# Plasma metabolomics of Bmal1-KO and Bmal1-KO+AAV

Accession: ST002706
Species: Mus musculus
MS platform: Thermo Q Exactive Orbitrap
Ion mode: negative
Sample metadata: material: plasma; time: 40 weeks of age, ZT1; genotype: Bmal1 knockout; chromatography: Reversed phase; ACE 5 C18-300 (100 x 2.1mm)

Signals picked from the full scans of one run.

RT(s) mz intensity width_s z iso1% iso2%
105 258.059 1.5e5 4 - - -
105 127.051 1.2e5 4 - - -
105 316.064 1.1e5 4 - - -
106 197.007 1.8e5 4 1 9 -
106 196.072 1.1e5 3 - - -
106 173.986 7.0e5 3 1 5 5
106 241.033 1.4e5 4 - - -
107 346.055 7.5e5 3 1 12 2
107 187.109 2.6e5 4 1 9 -
107 158.978 2.4e5 22 1 13 -
107 158.046 1.5e5 4 1 7 -
107 310.096 1.5e5 4 - - -
108 203.997 6.2e5 3 1 7 4
109 259.057 5.6e5 9 - - -
109 243.048 2.0e5 3 1 8 -
109 113.024 8.3e5 4 1 5 -
109 199.022 1.5e5 4 1 8 -
109 281.039 1.0e5 9 - - -
109 131.035 6.4e5 4 1 6 -
109 270.059 1.8e5 3 1 9 -
110 115.004 1.5e5 4 - - -
110 184.022 9.3e5 4 1 6 -
110 255.059 5.5e5 3 1 9 2
110 296.098 2.5e5 4 1 13 4
110 173.994 2.4e5 4 1 6 36
110 252.010 1.3e5 4 - - -
111 228.049 9.2e5 6 - - -
111 189.040 1.4e5 4 1 7 -
111 185.056 1.3e5 5 1 9 -
111 171.041 2.3e5 4 1 7 10
111 256.130 1.1e5 4 1 13 -
112 178.977 2.6e5 23 - - -
112 428.083 1.0e5 5 1 19 -
112 213.051 2.2e5 4 1 9 -
112 190.928 2.0e5 23 - - -
112 231.062 3.6e5 4 1 9 -
113 156.030 1.2e5 4 1 8 -
114 171.027 6.2e5 3 1 6 1
114 272.075 1.5e5 4 1 11 -
114 173.009 1.3e5 4 1 7 -
114 215.053 1.3e5 3 - - -
114 174.002 1.2e5 5 - - -
114 146.938 2.2e5 23 - - -
114 350.109 1.4e5 4 - - -
114 174.956 7.3e5 22 1 4 -
114 90.027 3.7e5 2 - - -
114 269.039 1.6e5 7 - - -
114 180.973 1.5e5 21 - - -
116 240.049 4.1e5 2 1 9 -
116 308.098 1.3e5 2 1 13 -
116 129.067 1.2e5 8 1 3 -
116 213.013 1.1e5 1 - - -
116 90.027 3.8e5 20 - - -
116 264.009 1.3e5 2 - - -
116 165.005 3.3e5 2 - - -
116 185.994 3.2e5 2 1 7 35
116 160.842 2.9e5 1 - - -
116 162.839 2.7e5 1 - - -
116 138.019 2.0e5 2 1 7 -
116 206.996 1.9e5 2 1 7 -
116 253.907 1.1e5 1 - - -
117 279.059 5.4e5 2 1 12 -
117 147.030 5.0e5 2 1 5 -
117 220.028 1.9e5 2 - - -
117 257.993 1.2e5 2 1 8 -
117 257.077 3.0e5 2 1 11 -
117 253.093 6.2e5 3 - - -
117 129.033 1.1e5 3 - - -
118 508.055 1.4e5 2 - - -
118 286.970 1.5e5 6 - - -
118 296.063 5.4e5 2 1 12 -
118 548.042 1.1e5 5 - - -
119 715.067 9.9e4 4 - - -
119 693.087 3.1e5 3 1 28 -
119 541.024 2.4e5 4 1 17 -
119 556.997 1.4e5 3 - - -
119 257.016 8.7e5 4 - - -
119 166.013 8.1e5 4 - - -
119 183.015 5.0e5 4 - - -
119 166.793 4.3e5 2 - - -
119 229.021 3.1e5 3 - - -
119 671.103 2.6e5 2 1 29 -
119 526.061 1.7e5 3 - - -
119 334.403 1.6e5 2 - - -
119 459.112 1.4e5 5 - - -
119 81.008 1.2e5 3 - - -
119 199.011 1.1e5 3 - - -
119 96.020 1.1e5 3 - - -
120 503.078 5.2e5 2 1 20 -
120 124.015 7.2e5 4 1 5 -
120 419.000 2.0e5 5 - - -
120 525.058 7.0e5 3 - - -
120 264.988 6.7e5 5 - - -
120 167.245 5.2e5 3 - - -
120 373.005 4.8e5 4 - - -
120 335.687 1.9e5 2 - - -
120 334.424 1.0e5 2 - - -
120 166.801 2.6e5 2 - - -
120 434.974 1.0e5 4 - - -
121 278.998 2.6e5 5 - - -
121 399.089 1.1e5 4 - - -
121 96.019 1.1e5 1 - - -
121 173.081 2.7e5 4 - - -
121 236.012 1.2e5 4 - - -
121 547.040 5.0e5 5 - - -
121 379.012 1.3e5 3 - - -
121 425.018 1.2e5 3 - - -
122 369.079 1.6e5 7 - - -
122 296.978 3.1e5 4 1 12 -
122 359.049 2.9e5 3 1 15 -
122 306.045 1.9e5 3 - - -
122 312.951 1.5e5 6 - - -
122 381.029 8.4e5 3 1 13 4
122 224.979 2.4e5 4 - - -
122 279.034 2.3e5 3 - - -
122 256.990 1.2e5 3 1 17 -
122 288.120 1.1e5 4 - - -
122 184.023 2.4e5 3 - - -
123 231.062 3.4e5 6 1 11 -
123 173.009 2.4e5 4 - - -
123 302.996 1.3e5 4 - - -
123 111.009 8.1e5 3 - - -
123 166.051 7.6e5 3 - - -
123 213.001 2.5e5 3 - - -
123 259.007 2.2e5 3 - - -
123 269.039 1.7e5 3 1 9 -
123 129.067 1.4e5 4 - - -
123 403.011 1.1e5 2 - - -
123 405.028 1.2e5 3 1 22 -
124 142.998 2.6e5 3 - - -
124 280.988 1.4e5 3 1 5 -
125 145.062 2.0e5 3 1 7 -
125 198.936 1.2e5 13 - - -
125 218.994 5.5e5 4 1 5 5
125 78.985 3.3e5 3 - - -
125 160.842 3.0e5 3 - - -
125 162.839 2.7e5 3 1 4 31
126 208.965 1.1e5 3 - - -
126 174.956 8.0e5 13 - - -
126 251.028 2.3e5 5 - - -
126 198.038 2.1e5 5 1 6 -
126 313.065 1.5e5 34 - - -
126 263.020 1.3e5 4 - - -
127 137.035 7.1e5 3 1 7 2
127 158.978 2.7e5 13 - - -
127 165.005 3.4e5 12 - - -
127 178.977 3.0e5 13 - - -
127 190.928 2.2e5 12 - - -
127 215.032 1.8e5 12 1 7 -
127 131.035 1.2e5 24 - - -
128 146.938 2.3e5 13 - - -
128 146.983 1.2e5 6 - - -
128 187.072 5.4e5 5 1 7 2
128 157.012 5.4e5 12 1 5 -
128 180.973 1.5e5 12 - - -
128 201.038 1.4e5 3 1 8 -
129 229.082 1.6e5 4 1 10 -
130 125.022 2.0e5 4 - - -
130 153.067 1.7e5 3 1 8 -
131 158.046 1.5e5 4 - - -
131 232.046 1.5e5 6 1 10 -
132 136.985 9.9e4 4 - - -
132 172.962 2.1e5 4 1 6 -
132 71.013 3.9e5 4 1 4 -
132 252.996 3.2e5 3 1 9 -
132 231.014 2.5e5 3 1 9 -
132 227.017 1.6e5 4 1 7 -
133 284.125 1.4e5 4 1 15 -
133 129.019 2.4e5 5 1 6 -
134 160.842 7.4e5 5 - - -
134 162.839 7.1e5 5 1 4 33
134 251.028 4.3e5 6 1 9 -
134 215.067 1.6e5 3 1 9 -
134 185.056 4.4e5 6 1 7 -
134 173.082 1.1e5 4 1 11 -
135 241.033 3.7e5 3 1 11 -
135 175.024 1.8e5 6 - - -
136 215.054 5.0e5 4 1 9 -
136 96.969 1.7e5 22 - - -
136 160.998 7.0e5 6 - - -
136 217.020 1.1e5 6 - - -
136 202.964 2.9e5 4 1 6 -
136 188.017 1.9e5 3 1 6 -
136 349.081 1.0e5 3 - - -
137 291.039 5.5e5 4 1 11 -
137 297.056 4.6e5 4 - - -
137 245.043 3.4e5 4 1 8 -
137 162.996 2.4e5 6 1 4 -
137 293.050 1.0e5 4 - - -
137 261.006 1.7e5 3 1 7 -
137 187.001 1.6e5 6 - - -
137 232.997 4.1e5 7 - - -
137 239.014 3.5e5 6 1 10 -
137 275.062 1.9e5 3 - - -
137 283.103 2.6e5 3 1 12 -
137 259.998 2.3e5 4 - - -
137 207.087 1.1e5 3 - - -
138 172.031 4.5e5 6 - - -
138 214.077 3.0e5 3 - - -
138 312.108 1.9e5 4 1 18 -
138 173.031 1.1e5 6 - - -
138 382.098 1.3e5 2 1 31 -
138 180.016 1.9e5 3 - - -
139 231.045 9.0e5 4 - - -
139 256.116 3.6e5 5 - - -
139 333.051 1.7e5 3 - - -
139 217.119 1.4e5 3 - - -
139 418.140 1.1e5 4 1 40 -
139 389.187 7.9e5 3 1 19 -
139 304.098 5.4e5 3 1 12 -
139 219.008 3.7e5 3 1 6 -
139 258.092 3.6e5 3 1 11 -
139 145.050 3.4e5 4 1 8 -
139 191.013 3.3e5 3 - - -
139 221.066 3.2e5 4 1 10 -
139 576.282 3.0e5 4 - - -
139 276.103 2.6e5 3 1 13 -
139 265.092 1.9e5 4 - - -
139 491.193 1.5e5 4 1 25 -
139 445.187 1.3e5 4 - - -
139 187.024 1.1e5 5 - - -
140 204.981 3.1e5 4 1 9 5
140 160.061 2.7e5 3 1 8 -
140 205.035 1.3e5 4 - - -
140 318.086 1.1e5 4 - - -
140 547.328 7.4e5 4 1 30 -
140 90.027 3.0e5 3 - - -
140 276.017 2.6e5 5 1 13 -
140 128.071 1.2e5 5 - - -
140 310.150 1.1e5 5 - - -
140 361.106 1.7e5 4 1 20 -
140 202.072 1.6e5 4 - - -
141 165.022 1.4e5 3 - - -
141 181.012 1.2e5 16 - - -
141 145.014 1.5e5 4 - - -
141 266.062 2.6e5 4 1 8 -
141 283.163 2.3e5 4 1 13 -
141 357.177 1.9e5 3 1 18 -
141 102.957 1.6e5 6 - - -
141 462.240 4.5e5 3 1 25 4
141 355.125 3.0e5 5 1 16 -
142 272.088 8.1e5 4 1 11 2
142 226.083 5.2e5 4 1 10 3
142 260.045 2.7e5 4 1 10 -
142 262.060 2.5e5 4 1 10 30
142 169.050 5.3e5 3 1 9 -
142 151.040 4.0e5 3 1 9 -
142 377.150 1.6e5 3 1 16 -
142 244.067 1.3e5 5 1 19 12
142 157.012 4.6e5 4 1 5 -
142 180.973 1.6e5 6 - - -
142 174.956 4.8e5 6 - - -
143 178.977 1.6e5 5 - - -
143 201.038 1.4e5 3 1 7 -
143 198.038 5.3e5 3 1 6 -
143 242.064 1.3e5 2 - - -
143 222.044 1.0e5 4 - - -
143 216.099 6.0e5 5 1 9 -
143 330.130 2.0e5 6 1 15 -
143 158.978 1.4e5 5 1 13 -
143 146.939 1.1e5 5 - - -
144 88.040 5.9e5 3 - - -
144 256.080 4.1e5 2 1 10 -
144 147.066 3.7e5 3 1 8 -
144 283.090 1.3e5 1 - - -
144 145.036 1.3e5 2 - - -
144 231.045 1.1e5 3 - - -
144 162.839 1.9e5 2 - - -
144 160.842 1.9e5 2 - - -
144 189.032 1.4e5 3 - - -
144 297.056 1.3e5 2 1 13 -
145 247.073 3.7e5 2 1 12 -
145 270.059 1.4e5 2 1 18 -
145 77.054 2.6e5 3 - - -
145 265.030 1.8e5 3 1 8 -
145 105.044 3.2e5 4 - - -
145 244.052 2.0e5 3 1 22 -
146 120.038 3.4e5 3 - - -
146 142.051 2.0e5 5 - - -
146 261.052 7.8e5 3 - - -
146 264.000 1.6e5 4 - - -
147 90.027 2.6e5 8 - - -
147 236.968 1.2e5 6 - - -
147 259.002 2.9e5 4 - - -
147 279.009 9.1e5 5 1 10 -
147 294.973 1.7e5 5 - - -
147 310.947 1.6e5 4 - - -
148 397.036 6.8e5 4 - - -
148 288.965 3.5e5 4 - - -
148 300.991 3.5e5 6 - - -
148 391.019 3.4e5 3 1 16 -
148 287.957 2.2e5 3 - - -
148 318.997 1.2e5 4 - - -
148 375.041 1.1e5 3 - - -
148 273.003 4.0e5 4 - - -
148 271.093 1.9e5 5 - - -
149 377.040 1.0e5 5 - - -
149 228.996 1.1e5 5 - - -
149 216.943 1.2e5 6 - - -
149 185.006 8.8e5 7 - - -
149 203.030 1.9e5 6 - - -
149 200.972 1.5e5 6 - - -
150 139.001 2.3e5 6 - - -
150 116.890 1.3e5 1 - - -
150 206.988 2.4e5 9 - - -
150 245.024 1.9e5 3 - - -
150 174.977 3.1e5 8 - - -
150 274.986 1.2e5 4 - - -
150 176.974 9.9e4 8 - - -
151 265.030 2.7e5 3 1 12 -
151 286.140 2.1e5 3 1 14 -
151 96.960 3.1e5 58 - - -
151 299.063 1.4e5 3 - - -
151 96.969 1.4e5 5 - - -
152 231.045 1.5e5 3 1 8 -
152 291.039 1.6e5 3 1 13 10
152 202.964 1.6e5 4 - - -
152 168.030 1.0e5 4 - - -
152 160.998 3.8e5 3 - - -
152 297.056 1.8e5 3 1 11 -
152 232.998 2.8e5 4 1 8 -
152 215.073 2.4e5 4 1 8 -
152 239.015 1.5e5 4 1 5 -
152 162.996 1.3e5 4 - - -
153 147.066 3.2e5 4 1 7 -
153 215.053 2.8e5 4 - - -
153 146.938 1.5e5 4 - - -
153 124.040 1.1e5 3 - - -
154 311.086 5.5e5 3 1 12 2
154 190.928 1.4e5 4 - - -
154 325.065 2.8e5 6 1 13 -
155 297.070 1.2e5 6 1 14 -
155 160.842 2.4e5 5 - - -
155 145.062 3.3e5 4 1 7 -
155 162.839 2.4e5 6 - - -
155 96.969 1.4e5 5 - - -
155 201.124 1.1e5 4 - - -
155 208.137 1.6e5 2 - - -
156 140.150 5.5e5 2 1 7 -
156 190.017 3.4e5 3 1 17 8
156 102.056 1.8e5 4 - - -
156 245.012 1.4e5 6 - - -
156 331.126 1.1e5 2 1 9 -
156 220.939 2.6e5 8 - - -
156 131.035 1.3e5 10 - - -
156 221.031 1.0e5 13 - - -
156 243.015 4.2e5 5 - - -
156 183.041 1.6e5 5 - - -
157 393.102 8.1e5 4 1 16 -
157 657.267 2.5e5 3 1 38 -
157 123.056 1.3e5 4 - - -
157 686.220 1.2e5 2 1 38 -
157 461.090 1.1e5 4 1 20 -
157 315.014 1.3e5 5 - - -
157 160.061 1.2e5 6 - - -
157 162.077 1.1e5 6 - - -
157 184.792 1.0e5 1 - - -
157 321.031 3.6e5 5 - - -
157 631.251 1.6e5 3 - - -
157 270.034 1.3e5 6 - - -
157 199.035 1.1e5 4 - - -
157 602.298 4.2e5 4 1 31 -
158 365.120 1.8e5 4 1 18 -
158 517.209 1.7e5 4 - - -
158 90.027 2.6e5 4 - - -
158 215.032 1.5e5 7 - - -
158 113.024 3.3e5 7 - - -
158 361.106 1.8e5 6 1 19 -
158 338.133 1.8e5 4 1 17 -
159 136.107 4.3e5 6 - - -
159 260.045 3.8e5 9 1 10 -
159 548.332 2.1e5 5 - - -
159 244.067 2.0e5 9 - - -
159 576.282 1.9e5 4 1 31 7
159 351.151 1.1e5 6 1 7 -
159 204.095 1.0e5 8 - - -
159 219.989 6.5e5 3 - - -
159 462.240 5.1e5 5 1 23 -
159 174.012 1.2e5 3 - - -
159 547.328 7.1e5 5 - - -
159 283.163 2.2e5 5 - - -
159 187.072 1.3e5 4 1 9 -
159 188.046 1.0e5 7 - - -
160 377.150 2.1e5 7 - - -
160 236.059 2.1e5 4 1 11 7
160 111.009 1.5e5 5 - - -
160 85.029 1.4e5 5 - - -
160 491.192 1.1e5 5 - - -
160 142.051 1.5e5 5 1 10 -
160 266.062 3.2e5 9 1 10 -
160 128.072 1.1e5 6 - - -
160 144.030 2.5e5 4 1 6 -
160 151.026 1.9e5 3 - - -
161 167.082 1.1e5 3 1 5 -
161 276.017 2.6e5 10 1 12 -
162 102.956 1.7e5 56 - - -
162 174.017 1.2e5 5 - - -
163 90.027 2.3e5 20 - - -
163 257.028 1.4e5 4 1 16 -
163 174.077 1.8e5 6 - - -
